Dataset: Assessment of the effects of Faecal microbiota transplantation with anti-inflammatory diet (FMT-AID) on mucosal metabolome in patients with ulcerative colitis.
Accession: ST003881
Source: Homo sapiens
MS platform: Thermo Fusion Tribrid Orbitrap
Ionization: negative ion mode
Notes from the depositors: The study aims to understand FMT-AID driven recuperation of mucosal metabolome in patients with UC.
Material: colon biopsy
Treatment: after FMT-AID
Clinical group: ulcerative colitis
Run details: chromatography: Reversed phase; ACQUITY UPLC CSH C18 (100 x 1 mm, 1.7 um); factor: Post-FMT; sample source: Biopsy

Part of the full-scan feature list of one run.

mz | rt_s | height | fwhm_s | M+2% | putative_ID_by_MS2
112.9856 | 6 | 1.3e6 | 9 | - |
91.0035 | 19 | 2.1e6 | 12 | - |
116.9284 | 19 | 1.6e6 | 30 | - |
112.9855 | 19 | 1.4e6 | 16 | - | C2F3O2-
96.9600 | 20 | 1.2e6 | 7 | - |
207.9312 | 22 | 7.1e5 | 16 | - |
160.8419 | 25 | 5.0e5 | 7 | - |
115.9207 | 29 | 5.8e5 | 7 | - |
148.9497 | 29 | 3.9e5 | 7 | - |
304.9097 | 29 | 3.1e5 | 7 | - |
275.9064 | 29 | 2.9e5 | 7 | - |
175.9686 | 29 | 2.8e5 | 7 | - |
164.9349 | 29 | 2.7e5 | 7 | - |
272.9595 | 31 | 5.0e6 | 5 | - |
174.9561 | 31 | 4.9e6 | 7 | 1 |
288.9370 | 31 | 2.9e6 | 5 | - |
160.9760 | 31 | 1.3e6 | 7 | - |
130.9836 | 31 | 1.1e6 | 7 | 14 |
159.9794 | 31 | 1.1e6 | 7 | - |
402.9177 | 31 | 8.1e5 | 5 | - |
386.9402 | 31 | 4.9e5 | 5 | - |
304.9144 | 31 | 4.9e5 | 5 | - |
356.9247 | 31 | 4.5e5 | 7 | - |
114.9887 | 31 | 2.7e5 | 7 | - |
146.9612 | 31 | 2.5e5 | 7 | - |
226.9663 | 33 | 3.4e6 | 7 | 14 |
294.9539 | 33 | 1.7e6 | 7 | 14 |
362.9417 | 33 | 1.5e6 | 5 | - |
378.9164 | 33 | 1.4e6 | 9 | - |
310.9293 | 33 | 9.3e5 | 5 | - |
242.9438 | 33 | 8.6e5 | 5 | - |
394.8910 | 33 | 7.1e5 | 7 | - |
248.9609 | 36 | 5.2e6 | 7 | - |
264.9350 | 36 | 4.4e6 | 7 | - |
128.9596 | 36 | 3.9e6 | 5 | - |
332.9227 | 36 | 3.4e6 | 7 | - |
348.8966 | 36 | 2.7e6 | 5 | - |
180.9732 | 36 | 2.3e6 | 7 | - |
316.9486 | 36 | 2.1e6 | 12 | - |
196.9472 | 36 | 9.3e5 | 7 | - |
222.0499 | 36 | 5.0e5 | 7 | - |
113.9886 | 36 | 3.5e5 | 7 | - |
130.9576 | 36 | 3.0e5 | 7 | - |
173.1045 | 38 | 2.1e6 | 7 | - | C6H13N4O2-
241.0922 | 38 | 1.1e6 | 5 | - |
257.0662 | 38 | 4.4e5 | 5 | - |
223.9735 | 38 | 4.2e5 | 5 | - |
225.0618 | 40 | 1.5e7 | 7 | - |
104.0353 | 40 | 7.4e6 | 7 | - |
131.0462 | 40 | 4.2e6 | 5 | - |
228.0644 | 40 | 3.9e6 | 7 | 5 | C6H15NO6P-
154.0622 | 40 | 2.9e6 | 7 | - |
191.9949 | 40 | 2.2e6 | 5 | - | C2H7NO3S [M-H+HCOONa]-
179.0561 | 40 | 2.2e6 | 12 | - |
213.0495 | 40 | 1.5e6 | 5 | - |
287.0089 | 40 | 1.5e6 | 5 | - |
207.9994 | 40 | 1.4e6 | 7 | - |
128.0349 | 40 | 8.7e5 | 7 | - |
362.1069 | 40 | 6.0e5 | 5 | - |
281.0314 | 40 | 5.6e5 | 7 | - |
124.0044 | 40 | 2.5e5 | 5 | - |
124.0073 | 41 | 4.7e7 | 7 | 5 | C2H7NO3S [M-H]-
237.0917 | 41 | 6.1e6 | 7 | 4 |
271.0045 | 41 | 2.4e6 | 7 | - |
168.0431 | 41 | 1.7e6 | 7 | - | C4H11NO4P-
307.0740 | 41 | 1.6e6 | 7 | - |
127.0512 | 41 | 1.0e6 | 7 | - |
323.0783 | 41 | 8.0e5 | 7 | - |
214.0487 | 41 | 7.9e5 | 7 | - |
320.0757 | 41 | 5.7e5 | 5 | - |
302.9829 | 41 | 5.0e5 | 7 | - |
279.0272 | 41 | 4.7e5 | 7 | - |
329.1127 | 41 | 4.6e5 | 7 | - |
287.0655 | 41 | 3.3e5 | 7 | - |
314.0975 | 41 | 3.1e5 | 7 | - |
189.0517 | 41 | 2.9e5 | 7 | - |
325.0215 | 41 | 2.5e5 | 7 | - |
146.0458 | 43 | 1.1e8 | 7 | 1 | C5H9NO4 [M-H]-
128.0352 | 43 | 1.0e7 | 7 | - |
147.0489 | 43 | 6.2e6 | 8 | - |
293.0669 | 43 | 3.2e6 | 5 | - |
249.0217 | 43 | 2.4e6 | 10 | - | C4H13N2O6S2-
292.0705 | 43 | 2.4e6 | 5 | - |
102.0560 | 43 | 1.9e6 | 8 | - |
336.0777 | 43 | 1.6e6 | 5 | - |
337.0740 | 43 | 1.6e6 | 5 | - |
293.0430 | 43 | 1.4e6 | 7 | - |
232.0615 | 43 | 1.2e6 | 7 | - |
172.0423 | 43 | 1.2e6 | 7 | - |
380.0847 | 43 | 1.1e6 | 5 | - |
315.0815 | 43 | 1.1e6 | 5 | - |
381.0811 | 43 | 9.5e5 | 5 | - |
218.0450 | 43 | 8.5e5 | 5 | - |
289.1159 | 43 | 8.4e5 | 8 | - |
259.0603 | 43 | 7.9e5 | 7 | - |
214.0335 | 43 | 7.2e5 | 8 | - |
174.0884 | 43 | 7.2e5 | 8 | - |
301.0658 | 43 | 6.6e5 | 8 | - |
309.0170 | 43 | 6.4e5 | 7 | - |
115.0037 | 43 | 6.2e5 | 10 | - |
